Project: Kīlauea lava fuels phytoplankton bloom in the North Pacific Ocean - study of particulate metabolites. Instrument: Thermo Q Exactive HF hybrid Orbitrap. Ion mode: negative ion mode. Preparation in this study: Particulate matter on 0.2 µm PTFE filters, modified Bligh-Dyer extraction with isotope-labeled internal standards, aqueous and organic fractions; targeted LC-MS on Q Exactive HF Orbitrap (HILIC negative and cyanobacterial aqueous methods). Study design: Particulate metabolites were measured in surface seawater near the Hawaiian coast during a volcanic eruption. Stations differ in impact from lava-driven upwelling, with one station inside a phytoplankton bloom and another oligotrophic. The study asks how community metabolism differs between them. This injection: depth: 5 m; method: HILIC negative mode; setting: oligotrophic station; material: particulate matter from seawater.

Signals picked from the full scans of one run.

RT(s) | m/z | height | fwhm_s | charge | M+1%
13 | 148.112 | 1.2e5 | 23 | - | -
13 | 328.017 | 1.0e5 | 21 | - | -
13 | 118.932 | 9.2e4 | 16 | - | -
14 | 60.947 | 2.2e5 | 28 | - | -
14 | 212.017 | 1.0e5 | 19 | - | -
14 | 227.815 | 1.6e5 | 10 | - | -
15 | 233.155 | 1.1e5 | 28 | - | -
18 | 60.957 | 2.4e5 | 17 | - | -
18 | 61.008 | 1.3e5 | 17 | - | -
18 | 60.979 | 1.3e5 | 8 | - | -
18 | 60.976 | 1.3e5 | 16 | - | -
18 | 137.035 | 6.4e4 | 7 | - | -
21 | 60.974 | 1.3e5 | 54 | - | -
21 | 126.019 | 5.9e4 | 7 | - | -
23 | 74.993 | 3.1e5 | 8 | - | -
23 | 61.036 | 1.8e5 | 34 | - | -
23 | 196.903 | 1.3e5 | 31 | - | -
23 | 60.973 | 1.3e5 | 21 | - | -
24 | 61.027 | 2.0e5 | 27 | - | -
24 | 235.121 | 1.1e5 | 17 | - | -
25 | 61.017 | 3.0e5 | 8 | - | -
25 | 137.026 | 9.2e4 | 26 | - | -
25 | 212.872 | 9.1e4 | 11 | - | -
26 | 192.911 | 1.6e5 | 31 | - | -
26 | 60.967 | 1.5e5 | 24 | - | -
26 | 61.010 | 1.2e5 | 14 | - | -
26 | 96.008 | 7.7e4 | 12 | - | -
27 | 249.970 | 2.5e5 | 97 | - | -
30 | 152.035 | 7.4e4 | 9 | - | -
31 | 118.932 | 6.9e4 | 7 | - | -
32 | 82.040 | 2.0e5 | 4 | - | -
34 | 60.870 | 3.5e5 | 10 | - | -
34 | 377.143 | 1.1e5 | 10 | - | -
34 | 283.629 | 9.3e4 | 37 | - | -
35 | 173.957 | 8.1e4 | 12 | - | -
37 | 250.145 | 1.0e5 | 22 | - | -
37 | 79.956 | 7.3e4 | 10 | - | -
37 | 100.039 | 6.8e4 | 16 | - | -
38 | 61.010 | 1.0e5 | 22 | - | -
38 | 206.046 | 5.5e4 | 6 | - | -
39 | 61.003 | 2.3e5 | 10 | - | -
39 | 199.170 | 1.2e5 | 29 | - | -
42 | 280.265 | 1.2e5 | 93 | - | -
42 | 232.925 | 1.1e5 | 12 | - | -
42 | 211.282 | 5.0e4 | 5 | - | -
43 | 66.009 | 1.4e5 | 41 | - | -
43 | 129.091 | 6.3e4 | 8 | - | -
43 | 84.950 | 6.1e4 | 12 | - | -
43 | 426.839 | 5.9e4 | 8 | - | -
44 | 313.932 | 7.9e4 | 8 | - | -
44 | 212.872 | 6.9e4 | 17 | - | -
44 | 79.956 | 6.2e4 | 5 | - | -
45 | 107.035 | 3.2e5 | 5 | - | -
46 | 61.998 | 1.1e5 | 25 | - | -
47 | 61.007 | 1.2e5 | 47 | - | -
47 | 176.895 | 5.9e4 | 15 | - | -
48 | 227.793 | 1.2e5 | 18 | - | -
48 | 273.077 | 9.0e4 | 9 | - | -
49 | 168.049 | 2.4e5 | 262 | - | -
49 | 60.967 | 1.4e5 | 11 | - | -
49 | 338.909 | 6.3e4 | 10 | - | -
51 | 60.948 | 1.9e5 | 14 | - | -
51 | 125.899 | 7.8e4 | 20 | - | -
53 | 60.975 | 1.3e5 | 27 | - | -
54 | 61.016 | 1.3e5 | 8 | - | -
54 | 60.976 | 1.1e5 | 12 | - | -
54 | 137.027 | 7.9e4 | 13 | - | -
54 | 212.937 | 6.4e4 | 11 | - | -
55 | 76.990 | 9.0e4 | 59 | - | -
57 | 146.965 | 7.7e4 | 26 | - | -
57 | 211.282 | 6.5e4 | 8 | - | -
59 | 79.956 | 9.5e4 | 23 | - | -
59 | 99.019 | 8.6e4 | 15 | - | -
59 | 174.954 | 7.0e4 | 14 | - | -
62 | 143.070 | 4.6e4 | 6 | - | -
63 | 60.978 | 1.2e5 | 20 | - | -
64 | 250.145 | 8.7e4 | 24 | - | -
65 | 107.035 | 2.0e5 | 8 | - | -
65 | 227.789 | 1.3e5 | 15 | - | -
65 | 148.112 | 8.0e4 | 34 | - | -
65 | 366.036 | 7.1e4 | 18 | - | -
65 | 212.132 | 6.9e4 | 8 | - | -
66 | 61.017 | 1.6e5 | 4 | - | -
66 | 281.249 | 6.8e4 | 17 | - | -
66 | 114.019 | 6.0e4 | 20 | - | -
67 | 60.957 | 2.1e5 | 26 | - | -
67 | 60.967 | 1.3e5 | 27 | - | -
67 | 313.932 | 9.1e4 | 40 | - | -
67 | 211.282 | 8.5e4 | 8 | - | -
67 | 117.018 | 7.9e4 | 8 | - | -
67 | 212.872 | 6.9e4 | 8 | - | -
68 | 256.086 | 9.8e4 | 46 | - | -
69 | 102.055 | 1.1e5 | 8 | - | -
69 | 61.998 | 9.7e4 | 9 | - | -
70 | 214.080 | 3.3e5 | 44 | - | -
72 | 60.976 | 9.8e4 | 15 | - | -
73 | 71.013 | 8.1e4 | 13 | - | -
74 | 61.010 | 1.4e5 | 11 | - | -
74 | 227.786 | 1.3e5 | 15 | - | -
74 | 60.974 | 1.3e5 | 50 | - | -
74 | 61.008 | 1.2e5 | 58 | - | -
74 | 88.003 | 7.9e4 | 9 | - | -
75 | 61.010 | 1.1e5 | 13 | - | -
75 | 136.891 | 6.5e4 | 9 | - | -
76 | 311.169 | 6.3e4 | 7 | - | -
77 | 211.282 | 8.2e4 | 28 | - | -
77 | 164.035 | 6.4e4 | 8 | - | -
77 | 132.983 | 6.1e4 | 8 | - | -
78 | 60.948 | 2.1e5 | 6 | - | -
78 | 212.872 | 8.6e4 | 22 | - | -
78 | 61.027 | 1.8e5 | 24 | - | -
78 | 61.009 | 1.1e5 | 8 | - | -
78 | 366.035 | 7.9e4 | 5 | - | -
78 | 115.039 | 6.9e4 | 18 | - | -
78 | 75.993 | 6.8e4 | 13 | - | -
79 | 61.036 | 1.7e5 | 17 | - | -
79 | 176.895 | 6.2e4 | 20 | - | -
80 | 61.017 | 1.2e5 | 13 | - | -
80 | 124.990 | 6.1e4 | 10 | - | -
83 | 227.779 | 1.3e5 | 38 | - | -
84 | 109.040 | 2.6e5 | 7 | - | -
84 | 107.035 | 2.4e5 | 8 | - | -
84 | 82.040 | 1.6e5 | 10 | - | -
84 | 196.903 | 1.2e5 | 36 | - | -
86 | 199.054 | 1.1e5 | 4 | - | -
87 | 61.037 | 6.8e4 | 5 | - | -
88 | 214.080 | 2.8e5 | 34 | - | -
88 | 317.140 | 1.8e5 | 5 | - | -
88 | 399.032 | 1.6e5 | 6 | - | -
88 | 325.185 | 1.4e5 | 14 | - | -
89 | 311.169 | 2.0e5 | 10 | - | -
89 | 265.148 | 1.5e5 | 7 | - | -
89 | 297.153 | 1.4e5 | 4 | - | -
90 | 222.970 | 7.9e4 | 6 | - | -
91 | 61.003 | 1.4e5 | 6 | - | -
91 | 377.143 | 1.2e5 | 63 | - | -
91 | 338.910 | 7.6e4 | 8 | - | -
91 | 165.019 | 6.0e4 | 10 | - | -
92 | 247.101 | 2.8e5 | 5 | - | -
92 | 164.035 | 7.0e4 | 8 | - | -
93 | 322.942 | 2.0e5 | 4 | - | -
93 | 239.129 | 1.4e5 | 5 | - | -
93 | 363.019 | 1.0e5 | 7 | - | -
93 | 194.061 | 1.0e5 | 5 | - | -
93 | 273.077 | 7.6e4 | 10 | - | -
93 | 279.161 | 7.5e4 | 6 | - | -
93 | 473.283 | 6.7e4 | 11 | - | -
94 | 277.145 | 1.9e5 | 5 | - | -
94 | 61.007 | 1.2e5 | 8 | - | -
94 | 195.139 | 1.1e5 | 5 | - | -
94 | 155.946 | 8.2e4 | 21 | - | -
94 | 267.197 | 1.1e5 | 7 | - | -
95 | 61.115 | 3.4e5 | 7 | - | -
95 | 400.853 | 1.9e5 | 5 | - | -
95 | 269.213 | 1.6e5 | 8 | - | -
95 | 227.201 | 1.5e5 | 26 | - | -
95 | 311.223 | 1.4e5 | 9 | - | -
95 | 60.974 | 1.0e5 | 35 | - | -
95 | 277.181 | 9.4e4 | 4 | - | -
96 | 336.328 | 2.1e5 | 73 | - | -
96 | 236.105 | 1.9e5 | 5 | - | -
96 | 309.171 | 1.5e5 | 7 | - | -
96 | 221.155 | 1.1e5 | 5 | - | -
97 | 241.181 | 2.3e5 | 6 | - | -
97 | 60.871 | 2.2e5 | 4 | - | -
97 | 229.144 | 1.4e5 | 7 | - | -
97 | 215.165 | 9.0e4 | 4 | - | -
97 | 309.208 | 8.1e4 | 4 | - | -
97 | 115.039 | 8.0e4 | 9 | - | -
99 | 185.154 | 2.9e5 | 6 | - | -
99 | 401.088 | 2.2e5 | 6 | - | -
99 | 61.027 | 1.9e5 | 20 | - | -
99 | 313.239 | 1.8e5 | 8 | - | -
99 | 118.992 | 1.8e5 | 4 | - | -
99 | 283.192 | 1.6e5 | 8 | - | -
99 | 249.150 | 1.4e5 | 7 | - | -
99 | 227.165 | 1.3e5 | 6 | - | -
99 | 173.957 | 1.1e5 | 75 | - | -
99 | 247.134 | 9.9e4 | 5 | - | -
99 | 79.956 | 9.8e4 | 43 | - | -
99 | 163.061 | 8.3e4 | 4 | - | -
100 | 265.182 | 1.3e5 | 8 | - | -
100 | 211.134 | 1.1e5 | 8 | - | -
100 | 61.005 | 9.4e4 | 14 | - | -
100 | 117.091 | 8.3e4 | 6 | - | -
100 | 283.630 | 8.3e4 | 65 | - | -
100 | 117.018 | 8.1e4 | 7 | - | -
100 | 132.867 | 5.8e4 | 9 | - | -
101 | 209.155 | 3.1e5 | 6 | - | -
101 | 311.187 | 1.1e5 | 6 | - | -
101 | 129.091 | 9.1e4 | 15 | - | -
101 | 76.990 | 8.5e4 | 9 | - | -
101 | 333.208 | 8.2e4 | 9 | - | -
101 | 233.155 | 8.1e4 | 21 | - | -
101 | 562.875 | 7.7e4 | 5 | - | -
102 | 187.134 | 1.2e5 | 7 | - | -
102 | 327.218 | 8.4e4 | 8 | - | -
102 | 212.938 | 6.9e4 | 19 | - | -
103 | 285.208 | 3.0e5 | 7 | - | -
103 | 243.197 | 2.5e5 | 6 | - | -
103 | 84.008 | 1.4e5 | 15 | - | -
103 | 61.009 | 1.2e5 | 45 | - | -
103 | 61.998 | 1.1e5 | 9 | - | -
103 | 61.008 | 8.9e4 | 22 | - | -
103 | 311.169 | 6.2e4 | 6 | - | -
103 | 152.035 | 6.1e4 | 27 | - | -
104 | 209.095 | 3.0e5 | 6 | - | -
104 | 169.123 | 9.5e4 | 10 | - | -
104 | 155.107 | 7.7e4 | 4 | - | -
104 | 281.249 | 7.7e4 | 24 | - | -
104 | 366.035 | 7.6e4 | 9 | - | -
106 | 194.043 | 2.6e5 | 6 | - | -
106 | 137.027 | 8.6e4 | 51 | - | -
106 | 313.932 | 7.3e4 | 6 | - | -
106 | 115.039 | 6.6e4 | 6 | - | -
107 | 214.081 | 2.7e5 | 26 | - | -
107 | 199.134 | 1.9e5 | 8 | - | -
107 | 241.145 | 1.9e5 | 6 | - | -
107 | 177.092 | 1.9e5 | 6 | - | -
107 | 229.181 | 1.5e5 | 5 | - | -
107 | 76.990 | 6.9e4 | 11 | - | -
107 | 105.935 | 5.7e4 | 9 | - | -
108 | 89.042 | 3.0e5 | 6 | - | -
108 | 329.234 | 1.3e5 | 9 | - | -
108 | 174.954 | 8.6e4 | 32 | - | -
109 | 61.027 | 2.0e5 | 23 | - | -
109 | 479.792 | 1.9e5 | 7 | - | -
109 | 227.108 | 9.3e4 | 6 | - | -
110 | 125.899 | 7.8e4 | 17 | - | -
111 | 60.948 | 1.8e5 | 38 | - | -
111 | 305.082 | 1.3e5 | 8 | - | -
111 | 227.129 | 1.0e5 | 10 | - | -
111 | 136.891 | 7.6e4 | 18 | - | -
111 | 348.869 | 7.1e4 | 6 | - | -
112 | 276.911 | 2.8e5 | 7 | - | -
112 | 215.165 | 2.2e5 | 6 | - | -
112 | 159.102 | 1.5e5 | 5 | - | -
112 | 254.936 | 1.2e5 | 5 | - | -
112 | 287.223 | 1.1e5 | 8 | - | -
112 | 394.946 | 1.1e5 | 6 | - | -
113 | 61.036 | 1.4e5 | 19 | - | -
113 | 61.006 | 1.1e5 | 36 | - | -
113 | 141.091 | 1.1e5 | 5 | - | -
113 | 277.156 | 1.0e5 | 10 | - | -
113 | 413.240 | 9.0e4 | 4 | - | -
113 | 562.874 | 6.8e4 | 5 | - | -
113 | 148.112 | 7.7e4 | 27 | - | -
113 | 212.937 | 6.0e4 | 8 | - | -
114 | 346.872 | 9.0e4 | 12 | - | -
114 | 211.282 | 5.8e4 | 7 | - | -
115 | 96.976 | 3.5e5 | 105 | - | -
115 | 193.551 | 1.8e5 | 6 | - | -
115 | 185.118 | 1.6e5 | 8 | - | -
115 | 369.214 | 1.2e5 | 4 | - | -
115 | 165.019 | 1.1e5 | 11 | - | -
115 | 265.148 | 8.7e4 | 19 | - | -
115 | 292.892 | 6.5e4 | 19 | - | -
116 | 60.871 | 2.7e5 | 3 | - | -
116 | 273.884 | 6.3e4 | 5 | - | -
117 | 325.186 | 1.7e5 | 9 | - | -
117 | 176.843 | 1.5e5 | 4 | - | -
117 | 168.102 | 1.0e5 | 5 | - | -
117 | 171.066 | 9.2e4 | 10 | - | -
118 | 158.911 | 2.7e5 | 5 | - | -
118 | 243.172 | 1.3e5 | 9 | - | -
118 | 160.911 | 1.3e5 | 6 | - | -
118 | 163.076 | 1.1e5 | 9 | - | -
118 | 155.107 | 9.4e4 | 9 | - | -
119 | 201.149 | 2.4e5 | 6 | - | -
120 | 185.027 | 2.7e5 | 7 | - | -
120 | 227.774 | 1.3e5 | 16 | - | -
120 | 281.161 | 7.6e4 | 4 | - | -
121 | 171.102 | 3.3e5 | 19 | - | -
121 | 155.946 | 7.8e4 | 5 | - | -
121 | 127.075 | 7.5e4 | 6 | - | -
122 | 75.993 | 7.7e4 | 8 | - | -
123 | 145.086 | 2.3e5 | 5 | - | -
123 | 103.039 | 2.2e5 | 78 | - | -
123 | 232.925 | 1.2e5 | 77 | - | -
123 | 213.964 | 1.2e5 | 4 | - | -
123 | 314.209 | 4.9e4 | 8 | - | -
124 | 117.018 | 7.5e4 | 17 | - | -
124 | 117.091 | 6.9e4 | 7 | - | -
124 | 112.998 | 6.2e4 | 10 | - | -
125 | 61.027 | 1.7e5 | 5 | - | -
125 | 280.265 | 9.3e4 | 17 | - | -
126 | 61.115 | 3.3e5 | 11 | - | -
126 | 281.249 | 8.7e4 | 25 | - | -
127 | 60.966 | 9.2e4 | 18 | - | -
127 | 256.086 | 7.4e4 | 24 | - | -
128 | 229.156 | 1.5e5 | 7 | - | -
128 | 60.974 | 1.3e5 | 42 | - | -
130 | 187.133 | 2.2e5 | 7 | - | -
130 | 228.160 | 2.1e5 | 6 | - | -
130 | 154.087 | 1.9e5 | 16 | - | -
130 | 129.055 | 1.3e5 | 9 | - | -
130 | 155.946 | 9.2e4 | 7 | - | -
130 | 91.029 | 7.5e4 | 10 | - | -
131 | 137.024 | 2.0e5 | 6 | - | -
131 | 60.957 | 1.8e5 | 56 | - | -
131 | 562.874 | 9.5e4 | 22 | - | -
131 | 149.060 | 1.3e5 | 7 | - | -
131 | 366.036 | 1.0e5 | 7 | - | -
132 | 203.869 | 5.6e4 | 6 | - | -
133 | 183.102 | 1.5e5 | 6 | - | -
134 | 171.012 | 2.1e5 | 6 | - | -
134 | 89.023 | 9.8e4 | 38 | - | -
134 | 300.193 | 9.2e4 | 6 | - | -
134 | 71.013 | 9.2e4 | 15 | - | -
134 | 330.204 | 7.2e4 | 5 | - | -
135 | 61.027 | 1.9e5 | 9 | - | -
135 | 199.097 | 1.3e5 | 8 | - | -
135 | 265.148 | 7.4e4 | 23 | - | -
135 | 170.082 | 6.7e4 | 8 | - | -
136 | 60.870 | 2.8e5 | 13 | - | -
136 | 201.076 | 9.6e4 | 7 | - | -
136 | 189.113 | 7.0e4 | 6 | - | -
137 | 622.991 | 2.2e5 | 5 | - | -
137 | 225.161 | 1.7e5 | 4 | - | -
137 | 620.994 | 1.6e5 | 4 | - | -
137 | 163.076 | 1.4e5 | 12 | - | -
137 | 152.034 | 6.1e4 | 9 | - | -
138 | 157.086 | 2.9e5 | 14 | - | -
138 | 143.071 | 2.5e5 | 4 | - | -
138 | 169.086 | 2.2e5 | 3 | - | -
138 | 151.039 | 1.3e5 | 10 | - | -
138 | 115.039 | 1.1e5 | 20 | - | -
138 | 187.097 | 1.1e5 | 6 | - | -
138 | 140.071 | 1.1e5 | 6 | - | -
138 | 109.040 | 9.6e4 | 7 | - | -
138 | 239.113 | 6.7e4 | 34 | - | -
139 | 309.102 | 1.8e5 | 4 | - | -
139 | 265.158 | 1.6e5 | 6 | - | -
139 | 227.774 | 1.2e5 | 8 | - | -
139 | 98.024 | 9.0e4 | 100 | - | -
139 | 222.970 | 6.5e4 | 6 | - | -
140 | 61.027 | 1.8e5 | 21 | - | -
140 | 159.102 | 1.4e5 | 6 | - | -
140 | 226.108 | 1.4e5 | 5 | - | -
140 | 240.871 | 6.9e4 | 4 | - | -
140 | 273.884 | 4.8e4 | 6 | - | -
141 | 61.017 | 1.3e5 | 31 | - | -
142 | 76.990 | 1.4e5 | 26 | - | -
142 | 60.975 | 9.6e4 | 24 | - | -
143 | 134.960 | 2.0e5 | 12 | - | -
143 | 132.983 | 1.3e5 | 30 | - | -
143 | 88.987 | 1.2e5 | 30 | - | -
143 | 64.000 | 8.9e4 | 7 | - | -
144 | 325.185 | 6.7e4 | 7 | - | -
145 | 75.993 | 1.3e5 | 26 | - | -
145 | 96.984 | 1.1e5 | 27 | - | -
146 | 109.941 | 7.8e4 | 12 | - | -
146 | 346.872 | 5.5e4 | 13 | - | -
146 | 86.024 | 5.3e4 | 8 | - | -
147 | 61.998 | 8.9e4 | 7 | - | -
147 | 313.931 | 7.3e4 | 7 | - | -
148 | 124.991 | 8.8e4 | 23 | - | -
150 | 60.967 | 1.3e5 | 7 | - | -
150 | 148.112 | 6.7e4 | 12 | - | -
150 | 280.265 | 6.4e4 | 8 | - | -
151 | 61.009 | 1.5e5 | 50 | - | -
151 | 64.000 | 1.1e5 | 8 | - | -
151 | 117.018 | 8.2e4 | 14 | - | -
151 | 128.967 | 6.7e4 | 16 | - | -
152 | 61.027 | 1.9e5 | 26 | - | -
152 | 85.998 | 9.7e4 | 9 | - | -
153 | 137.940 | 1.8e5 | 72 | - | -
153 | 155.946 | 1.1e5 | 15 | - | -
153 | 256.086 | 1.0e5 | 21 | - | -
153 | 84.008 | 9.9e4 | 67 | - | -
153 | 164.035 | 9.2e4 | 63 | - | -
153 | 156.943 | 7.4e4 | 22 | - | -
154 | 61.010 | 9.8e4 | 31 | - | -
154 | 61.005 | 9.0e4 | 9 | - | -
154 | 71.013 | 5.7e4 | 4 | - | -
155 | 60.977 | 1.1e5 | 27 | - | -
155 | 137.027 | 6.7e4 | 9 | - | -
156 | 61.017 | 1.0e5 | 7 | - | -
156 | 61.037 | 7.5e4 | 15 | - | -
158 | 273.884 | 8.0e4 | 13 | - | -
158 | 311.169 | 7.7e4 | 13 | - | -
158 | 338.910 | 7.7e4 | 10 | - | -
158 | 117.040 | 5.9e4 | 11 | - | -
159 | 92.024 | 8.9e4 | 6 | - | -
159 | 87.008 | 8.7e4 | 41 | - | -
160 | 107.035 | 2.6e5 | 8 | - | -
160 | 132.056 | 1.6e5 | 9 | - | -
160 | 115.039 | 8.0e4 | 16 | - | -
161 | 222.970 | 8.4e4 | 17 | - | -
161 | 325.185 | 6.8e4 | 21 | - | -
164 | 103.039 | 2.5e5 | 72 | - | -
164 | 95.024 | 8.8e4 | 8 | - | -
165 | 60.869 | 3.4e5 | 10 | - | -
165 | 135.944 | 2.9e5 | 6 | - | -
165 | 212.872 | 9.3e4 | 35 | - | -
166 | 85.998 | 1.1e5 | 12 | - | -
166 | 151.039 | 5.4e4 | 7 | - | -
167 | 214.081 | 3.2e5 | 8 | - | -
167 | 61.009 | 1.2e5 | 37 | - | -
168 | 426.839 | 7.5e4 | 8 | - | -
